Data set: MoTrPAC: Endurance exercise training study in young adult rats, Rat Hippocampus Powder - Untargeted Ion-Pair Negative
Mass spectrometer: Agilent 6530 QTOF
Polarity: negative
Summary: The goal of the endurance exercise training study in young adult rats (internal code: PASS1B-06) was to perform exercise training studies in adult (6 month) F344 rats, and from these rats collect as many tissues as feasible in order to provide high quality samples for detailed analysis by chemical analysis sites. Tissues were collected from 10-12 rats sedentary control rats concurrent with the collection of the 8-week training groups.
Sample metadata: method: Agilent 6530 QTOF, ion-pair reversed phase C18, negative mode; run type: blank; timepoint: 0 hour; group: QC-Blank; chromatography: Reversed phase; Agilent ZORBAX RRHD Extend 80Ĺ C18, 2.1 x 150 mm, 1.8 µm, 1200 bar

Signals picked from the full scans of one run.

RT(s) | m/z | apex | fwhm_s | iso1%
813 | 722.050 | 1.6e3 | 15 | -
813 | 690.045 | 1.6e3 | 22 | -
813 | 921.065 | 1.5e3 | 31 | -
813 | 860.062 | 1.3e3 | 9 | -
813 | 730.040 | 1.3e3 | 10 | -
813 | 951.056 | 1.1e3 | 7 | -
813 | 894.051 | 9.1e2 | 10 | -
813 | 539.018 | 7.1e2 | 8 | -
814 | 726.050 | 1.9e3 | 19 | -
814 | 879.058 | 1.9e3 | 27 | -
814 | 746.048 | 1.9e3 | 38 | -
814 | 871.059 | 1.8e3 | 25 | 87
814 | 881.055 | 1.8e3 | 40 | -
814 | 909.064 | 1.6e3 | 7 | -
814 | 704.044 | 1.6e3 | 28 | -
814 | 688.046 | 1.5e3 | 24 | -
814 | 720.036 | 1.5e3 | 6 | -
814 | 607.021 | 1.5e3 | 11 | -
814 | 603.028 | 1.4e3 | 9 | -
814 | 927.069 | 1.4e3 | 26 | -
814 | 670.037 | 1.4e3 | 8 | -
814 | 686.047 | 1.2e3 | 27 | -
814 | 616.033 | 1.2e3 | 28 | -
815 | 883.056 | 1.8e3 | 27 | -
815 | 567.012 | 1.6e3 | 15 | -
815 | 786.053 | 1.6e3 | 24 | -
815 | 937.056 | 1.6e3 | 33 | 55
815 | 700.052 | 1.4e3 | 13 | -
815 | 780.061 | 1.4e3 | 7 | -
815 | 682.034 | 1.3e3 | 31 | -
815 | 914.076 | 1.2e3 | 12 | -
815 | 59.598 | 1.0e3 | 7 | -
815 | 958.062 | 8.7e2 | 7 | -
816 | 849.051 | 2.0e3 | 21 | -
816 | 847.055 | 1.9e3 | 15 | -
816 | 865.051 | 1.8e3 | 23 | -
816 | 671.035 | 1.8e3 | 21 | -
816 | 744.037 | 1.7e3 | 18 | -
816 | 905.056 | 1.7e3 | 35 | -
816 | 887.060 | 1.7e3 | 35 | 72
816 | 702.052 | 1.6e3 | 12 | -
816 | 549.015 | 1.2e3 | 14 | -
816 | 949.075 | 1.1e3 | 10 | -
816 | 963.056 | 1.1e3 | 23 | -
816 | 614.028 | 1.0e3 | 7 | -
816 | 922.053 | 9.1e2 | 6 | -
816 | 989.070 | 7.5e2 | 9 | -
817 | 756.050 | 1.9e3 | 37 | -
817 | 728.045 | 1.8e3 | 22 | -
817 | 710.042 | 1.6e3 | 22 | -
817 | 750.053 | 1.6e3 | 15 | -
817 | 674.041 | 1.5e3 | 34 | -
817 | 923.062 | 1.4e3 | 16 | -
817 | 575.016 | 1.0e3 | 14 | -
817 | 971.075 | 9.2e2 | 19 | -
817 | 948.069 | 7.5e2 | 7 | -
818 | 865.061 | 2.0e3 | 31 | -
818 | 768.059 | 2.0e3 | 11 | -
818 | 673.030 | 1.9e3 | 20 | -
818 | 792.056 | 1.8e3 | 14 | -
818 | 893.062 | 1.8e3 | 16 | -
818 | 903.064 | 1.8e3 | 40 | -
818 | 925.065 | 1.8e3 | 20 | -
818 | 794.051 | 1.6e3 | 40 | -
818 | 696.036 | 1.5e3 | 21 | -
818 | 664.027 | 1.4e3 | 14 | -
818 | 634.033 | 1.2e3 | 38 | -
818 | 935.068 | 1.1e3 | 6 | -
818 | 926.057 | 1.1e3 | 26 | -
818 | 975.068 | 8.5e2 | 19 | -
819 | 857.053 | 2.0e3 | 24 | -
819 | 645.021 | 2.0e3 | 18 | -
819 | 832.055 | 1.7e3 | 31 | -
819 | 802.060 | 1.6e3 | 15 | -
819 | 870.060 | 1.5e3 | 14 | -
819 | 653.029 | 1.5e3 | 17 | -
819 | 812.047 | 1.4e3 | 22 | -
819 | 913.068 | 1.4e3 | 14 | -
819 | 884.057 | 1.3e3 | 5 | -
820 | 863.053 | 1.9e3 | 11 | -
820 | 854.055 | 1.9e3 | 28 | -
820 | 639.021 | 1.9e3 | 11 | -
820 | 593.021 | 1.8e3 | 17 | -
820 | 732.047 | 1.6e3 | 13 | -
820 | 808.050 | 1.6e3 | 36 | -
820 | 726.040 | 1.5e3 | 12 | -
820 | 850.061 | 1.5e3 | 20 | -
820 | 447.135 | 1.5e3 | 8 | -
820 | 818.043 | 1.4e3 | 10 | -
820 | 947.073 | 1.3e3 | 9 | -
820 | 912.062 | 1.1e3 | 8 | -
820 | 932.077 | 9.4e2 | 6 | -
821 | 734.048 | 1.9e3 | 22 | -
821 | 444.162 | 1.9e3 | 7 | -
821 | 689.031 | 1.9e3 | 9 | -
821 | 897.052 | 1.8e3 | 7 | 74
821 | 676.038 | 1.8e3 | 26 | -
821 | 852.049 | 1.6e3 | 12 | -
821 | 778.046 | 1.6e3 | 23 | -
821 | 635.022 | 1.5e3 | 17 | -
821 | 892.058 | 1.4e3 | 20 | -
821 | 471.260 | 1.4e3 | 9 | -
821 | 686.036 | 1.4e3 | 5 | -
821 | 935.056 | 1.4e3 | 16 | 76
821 | 545.021 | 1.1e3 | 9 | -
822 | 788.054 | 1.9e3 | 31 | -
822 | 702.040 | 1.9e3 | 18 | -
822 | 810.046 | 1.8e3 | 34 | -
822 | 784.047 | 1.8e3 | 31 | -
822 | 740.045 | 1.7e3 | 20 | -
822 | 736.054 | 1.6e3 | 41 | -
822 | 617.014 | 1.5e3 | 12 | -
822 | 646.033 | 1.5e3 | 15 | -
822 | 611.018 | 1.4e3 | 11 | -
822 | 694.037 | 1.3e3 | 22 | -
822 | 916.060 | 1.3e3 | 9 | -
822 | 656.045 | 1.2e3 | 13 | -
822 | 909.094 | 1.1e3 | 7 | -
822 | 591.014 | 1.1e3 | 10 | -
822 | 966.096 | 8.4e2 | 6 | -
823 | 845.051 | 2.0e3 | 42 | -
823 | 861.063 | 1.7e3 | 11 | 88
823 | 804.056 | 1.7e3 | 26 | -
823 | 883.071 | 1.6e3 | 17 | -
823 | 880.067 | 1.5e3 | 22 | -
823 | 758.047 | 1.5e3 | 21 | -
823 | 718.042 | 1.5e3 | 10 | -
823 | 866.060 | 1.4e3 | 33 | -
823 | 810.058 | 1.4e3 | 11 | -
823 | 706.049 | 1.3e3 | 25 | -
823 | 402.298 | 1.2e3 | 24 | -
823 | 920.068 | 1.2e3 | 24 | -
823 | 959.056 | 1.1e3 | 19 | -
823 | 967.039 | 9.5e2 | 10 | -
823 | 591.025 | 9.4e2 | 16 | -
824 | 717.029 | 2.0e3 | 21 | -
824 | 873.057 | 1.7e3 | 22 | -
824 | 882.062 | 1.6e3 | 11 | -
824 | 613.017 | 1.3e3 | 7 | -
824 | 583.023 | 1.3e3 | 7 | -
824 | 911.066 | 1.3e3 | 5 | -
824 | 908.072 | 1.2e3 | 22 | -
824 | 956.070 | 9.5e2 | 9 | -
824 | 954.061 | 9.4e2 | 22 | -
824 | 928.078 | 9.2e2 | 10 | -
825 | 780.045 | 1.8e3 | 10 | -
825 | 762.048 | 1.8e3 | 42 | -
825 | 820.054 | 1.8e3 | 16 | -
825 | 878.052 | 1.7e3 | 17 | -
825 | 828.055 | 1.7e3 | 32 | -
825 | 738.050 | 1.6e3 | 22 | -
825 | 720.034 | 1.5e3 | 7 | -
825 | 894.065 | 1.5e3 | 31 | -
825 | 629.025 | 1.4e3 | 15 | -
825 | 664.034 | 1.1e3 | 17 | -
825 | 944.068 | 1.1e3 | 19 | -
825 | 922.080 | 1.1e3 | 15 | -
825 | 605.021 | 1.0e3 | 5 | -
825 | 672.054 | 9.3e2 | 14 | -
825 | 959.070 | 8.8e2 | 11 | -
826 | 847.059 | 2.0e3 | 13 | -
826 | 817.045 | 1.9e3 | 10 | 74
826 | 786.048 | 1.9e3 | 16 | -
826 | 730.051 | 1.8e3 | 14 | -
826 | 748.042 | 1.7e3 | 28 | -
826 | 692.047 | 1.7e3 | 43 | -
826 | 812.053 | 1.6e3 | 23 | -
826 | 856.059 | 1.4e3 | 16 | -
826 | 995.659 | 1.4e3 | 4 | -
826 | 876.063 | 1.4e3 | 19 | -
826 | 567.390 | 1.3e3 | 5 | -
826 | 896.070 | 1.3e3 | 21 | -
826 | 551.030 | 1.3e3 | 23 | -
826 | 932.074 | 1.2e3 | 7 | -
826 | 607.027 | 1.2e3 | 7 | -
826 | 793.520 | 1.1e3 | 6 | -
826 | 686.055 | 1.1e3 | 5 | -
826 | 644.042 | 8.9e2 | 4 | -
826 | 965.060 | 8.7e2 | 7 | -
827 | 851.063 | 1.9e3 | 15 | -
827 | 814.051 | 1.9e3 | 14 | -
827 | 724.049 | 1.7e3 | 26 | -
827 | 872.051 | 1.5e3 | 4 | -
827 | 917.054 | 1.5e3 | 20 | -
827 | 846.067 | 1.5e3 | 26 | -
827 | 835.568 | 1.4e3 | 6 | 76
827 | 752.053 | 1.4e3 | 8 | -
827 | 900.072 | 1.3e3 | 15 | -
827 | 703.362 | 1.2e3 | 4 | -
827 | 911.051 | 1.1e3 | 5 | -
827 | 951.056 | 1.0e3 | 15 | 91
828 | 691.026 | 2.0e3 | 12 | -
828 | 850.073 | 2.0e3 | 5 | -
828 | 859.061 | 1.9e3 | 12 | -
828 | 806.048 | 1.9e3 | 34 | -
828 | 782.479 | 1.9e3 | 8 | 80
828 | 852.060 | 1.9e3 | 13 | 81
828 | 748.053 | 1.7e3 | 13 | -
828 | 830.057 | 1.7e3 | 24 | -
828 | 844.060 | 1.6e3 | 25 | -
828 | 710.034 | 1.5e3 | 13 | -
828 | 904.067 | 1.3e3 | 11 | -
828 | 698.029 | 1.3e3 | 5 | -
828 | 882.081 | 1.2e3 | 6 | -
828 | 659.021 | 1.2e3 | 16 | -
828 | 916.046 | 1.1e3 | 7 | -
828 | 445.303 | 1.0e3 | 5 | -
828 | 565.010 | 9.9e2 | 18 | -
829 | 770.046 | 1.7e3 | 42 | -
829 | 760.062 | 1.6e3 | 8 | -
829 | 816.054 | 1.5e3 | 9 | -
829 | 895.071 | 1.3e3 | 12 | -
829 | 631.028 | 1.3e3 | 5 | -
829 | 658.038 | 1.0e3 | 8 | -
829 | 617.022 | 1.0e3 | 8 | -
829 | 955.051 | 9.6e2 | 8 | -
829 | 936.080 | 8.6e2 | 8 | -
829 | 662.041 | 8.4e2 | 10 | -
830 | 735.040 | 1.9e3 | 6 | -
830 | 665.032 | 1.8e3 | 6 | -
830 | 824.063 | 1.7e3 | 17 | -
830 | 778.044 | 1.6e3 | 18 | -
830 | 740.052 | 1.6e3 | 6 | -
830 | 605.011 | 1.5e3 | 13 | -
830 | 832.070 | 1.5e3 | 16 | -
830 | 798.052 | 1.5e3 | 13 | -
830 | 650.029 | 9.4e2 | 5 | -
830 | 932.051 | 9.2e2 | 11 | -
830 | 544.282 | 8.5e2 | 5 | -
830 | 358.198 | 8.0e2 | 9 | -
831 | 737.026 | 1.9e3 | 10 | -
831 | 112.986 | 1.7e3 | 39 | -
831 | 767.035 | 1.7e3 | 11 | -
831 | 838.059 | 1.7e3 | 17 | -
831 | 829.043 | 1.5e3 | 11 | -
831 | 718.028 | 1.1e3 | 6 | -
831 | 556.996 | 9.1e2 | 6 | -
831 | 973.041 | 8.7e2 | 16 | -
832 | 804.059 | 1.8e3 | 5 | -
832 | 858.059 | 1.6e3 | 32 | -
832 | 892.066 | 1.5e3 | 30 | -
832 | 796.048 | 1.4e3 | 8 | -
832 | 844.069 | 1.4e3 | 19 | -
832 | 872.062 | 1.3e3 | 13 | -
832 | 890.074 | 1.2e3 | 9 | -
833 | 790.046 | 1.9e3 | 40 | -
833 | 772.047 | 1.8e3 | 38 | -
833 | 287.122 | 1.7e3 | 5 | -
833 | 812.034 | 1.6e3 | 13 | -
833 | 697.036 | 1.5e3 | 9 | -
833 | 907.068 | 1.3e3 | 8 | -
833 | 754.064 | 1.2e3 | 13 | -
833 | 738.044 | 1.1e3 | 12 | -
833 | 937.058 | 1.0e3 | 11 | -
833 | 596.004 | 1.0e3 | 11 | -
833 | 1027.044 | 1.0e3 | 11 | -
833 | 946.064 | 1.0e3 | 16 | -
834 | 744.039 | 1.6e3 | 18 | -
834 | 861.053 | 1.5e3 | 8 | -
834 | 760.038 | 1.4e3 | 6 | -
834 | 870.075 | 1.4e3 | 12 | -
834 | 900.058 | 1.3e3 | 11 | -
834 | 474.980 | 1.3e3 | 26 | -
834 | 720.046 | 1.1e3 | 6 | -
834 | 426.263 | 1.0e3 | 8 | -
834 | 906.061 | 1.0e3 | 16 | -
834 | 909.055 | 1.0e3 | 7 | -
834 | 1039.228 | 9.9e2 | 12 | -
834 | 1121.060 | 9.8e2 | 5 | -
834 | 511.021 | 9.4e2 | 7 | -
835 | 864.073 | 1.4e3 | 11 | -
835 | 792.060 | 1.4e3 | 7 | -
835 | 866.073 | 1.3e3 | 24 | -
835 | 649.013 | 1.3e3 | 9 | -
835 | 823.042 | 1.3e3 | 7 | -
835 | 663.018 | 1.2e3 | 13 | -
835 | 1195.050 | 1.1e3 | 7 | -
835 | 910.062 | 1.1e3 | 7 | -
835 | 945.062 | 9.7e2 | 7 | -
835 | 954.073 | 9.7e2 | 7 | -
835 | 944.070 | 8.6e2 | 8 | -
835 | 131.944 | 7.9e2 | 9 | -
836 | 713.021 | 1.7e3 | 10 | -
836 | 1145.050 | 1.3e3 | 11 | -
836 | 827.045 | 1.3e3 | 7 | -
836 | 115.921 | 1.3e3 | 31 | -
836 | 402.297 | 1.2e3 | 21 | -
836 | 721.024 | 1.2e3 | 18 | -
836 | 814.059 | 1.2e3 | 6 | -
836 | 655.010 | 1.1e3 | 8 | -
836 | 1021.038 | 1.0e3 | 6 | -
836 | 1124.010 | 6.8e2 | 8 | -
837 | 387.027 | 1.5e3 | 19 | -
837 | 722.031 | 1.3e3 | 7 | -
837 | 930.071 | 1.2e3 | 29 | -
837 | 918.069 | 1.1e3 | 22 | -
837 | 764.043 | 1.1e3 | 7 | -
837 | 950.068 | 1.0e3 | 31 | -
837 | 926.074 | 9.7e2 | 5 | -
837 | 941.054 | 9.4e2 | 8 | -
838 | 669.016 | 1.7e3 | 12 | -
838 | 1129.052 | 1.4e3 | 6 | -
838 | 740.038 | 1.3e3 | 15 | -
838 | 939.039 | 1.2e3 | 12 | -
838 | 924.065 | 1.2e3 | 26 | -
838 | 774.055 | 1.1e3 | 6 | -
838 | 1149.058 | 1.1e3 | 9 | -
838 | 1198.063 | 7.8e2 | 7 | -
839 | 886.058 | 1.5e3 | 11 | -
839 | 898.056 | 1.2e3 | 16 | -
839 | 989.049 | 1.0e3 | 11 | -
839 | 678.011 | 9.9e2 | 8 | -
839 | 995.976 | 9.7e2 | 8 | -
839 | 975.058 | 8.8e2 | 12 | -
839 | 998.068 | 8.3e2 | 10 | -
840 | 401.337 | 1.7e3 | 7 | -
840 | 856.052 | 1.6e3 | 14 | -
840 | 919.029 | 1.4e3 | 14 | -
840 | 760.049 | 1.4e3 | 9 | -
840 | 546.264 | 1.3e3 | 19 | -
840 | 852.051 | 1.3e3 | 6 | -
840 | 1124.202 | 1.2e3 | 17 | -
840 | 817.054 | 1.2e3 | 10 | -
840 | 993.047 | 1.2e3 | 8 | -
840 | 882.076 | 1.1e3 | 12 | -
840 | 1164.062 | 7.8e2 | 9 | -
841 | 1085.054 | 1.6e3 | 9 | -
841 | 1093.051 | 1.4e3 | 13 | -
841 | 1169.060 | 1.4e3 | 9 | -
841 | 1143.048 | 1.4e3 | 15 | -
841 | 1029.036 | 1.3e3 | 13 | -
841 | 735.031 | 1.3e3 | 10 | -
841 | 850.071 | 1.3e3 | 8 | -
841 | 1162.054 | 1.2e3 | 9 | -
841 | 1047.048 | 1.1e3 | 12 | -
841 | 675.021 | 1.1e3 | 12 | -
841 | 1023.040 | 1.0e3 | 9 | -
842 | 1041.042 | 1.4e3 | 14 | -
842 | 1077.061 | 1.1e3 | 5 | -
842 | 814.045 | 1.1e3 | 6 | -
842 | 807.040 | 1.0e3 | 7 | -
842 | 881.058 | 9.5e2 | 6 | -
843 | 1091.048 | 1.5e3 | 18 | -
843 | 751.025 | 1.2e3 | 7 | -
843 | 736.036 | 1.0e3 | 8 | -
843 | 968.065 | 1.0e3 | 12 | -
843 | 826.026 | 1.0e3 | 12 | -
843 | 1013.049 | 1.0e3 | 8 | -
843 | 970.062 | 1.0e3 | 6 | -
843 | 914.054 | 8.8e2 | 12 | -
843 | 879.036 | 8.2e2 | 10 | -
844 | 1165.055 | 1.9e3 | 13 | -
844 | 469.029 | 1.7e3 | 23 | -
844 | 809.039 | 1.7e3 | 8 | -
844 | 1081.051 | 1.6e3 | 20 | -
844 | 939.024 | 1.5e3 | 8 | -
844 | 1051.054 | 1.5e3 | 15 | -
844 | 1080.063 | 1.4e3 | 5 | -
844 | 1037.048 | 1.4e3 | 15 | -
844 | 1053.048 | 1.2e3 | 16 | -
844 | 486.260 | 1.1e3 | 18 | -
844 | 993.033 | 1.0e3 | 10 | -
844 | 928.047 | 1.0e3 | 9 | -
844 | 941.035 | 9.9e2 | 13 | -
844 | 934.053 | 9.1e2 | 10 | -
844 | 1018.055 | 8.9e2 | 11 | -
844 | 959.037 | 8.9e2 | 7 | -
845 | 965.044 | 9.3e2 | 8 | -
845 | 842.035 | 9.1e2 | 12 | -
846 | 1113.053 | 1.9e3 | 19 | -
846 | 1099.047 | 1.8e3 | 22 | -
846 | 1083.042 | 1.5e3 | 23 | -
846 | 556.982 | 1.2e3 | 13 | -
846 | 972.056 | 1.2e3 | 14 | -
846 | 1045.052 | 1.1e3 | 15 | -
846 | 987.040 | 1.0e3 | 15 | -
846 | 943.033 | 9.5e2 | 7 | -
846 | 784.060 | 9.3e2 | 7 | -
847 | 1137.049 | 1.9e3 | 17 | -
847 | 1057.041 | 1.7e3 | 16 | -
847 | 1097.053 | 1.6e3 | 13 | -
847 | 1115.050 | 1.5e3 | 14 | -
847 | 494.296 | 1.5e3 | 15 | -
847 | 1005.041 | 1.5e3 | 11 | -
847 | 1173.057 | 1.5e3 | 15 | 79
847 | 1049.044 | 1.4e3 | 25 | -
847 | 991.044 | 1.3e3 | 13 | -
847 | 995.036 | 1.2e3 | 10 | -
847 | 1017.040 | 1.2e3 | 19 | -
847 | 951.036 | 1.1e3 | 6 | -
847 | 1078.065 | 1.0e3 | 7 | -
847 | 887.041 | 8.8e2 | 11 | -
847 | 888.043 | 8.8e2 | 11 | -
847 | 912.045 | 8.8e2 | 9 | -
848 | 1183.054 | 1.8e3 | 21 | -
848 | 1189.063 | 1.8e3 | 22 | -
848 | 1031.043 | 1.8e3 | 19 | -
848 | 1107.047 | 1.6e3 | 22 | -
848 | 1086.054 | 1.5e3 | 10 | -
848 | 1042.049 | 1.5e3 | 6 | -
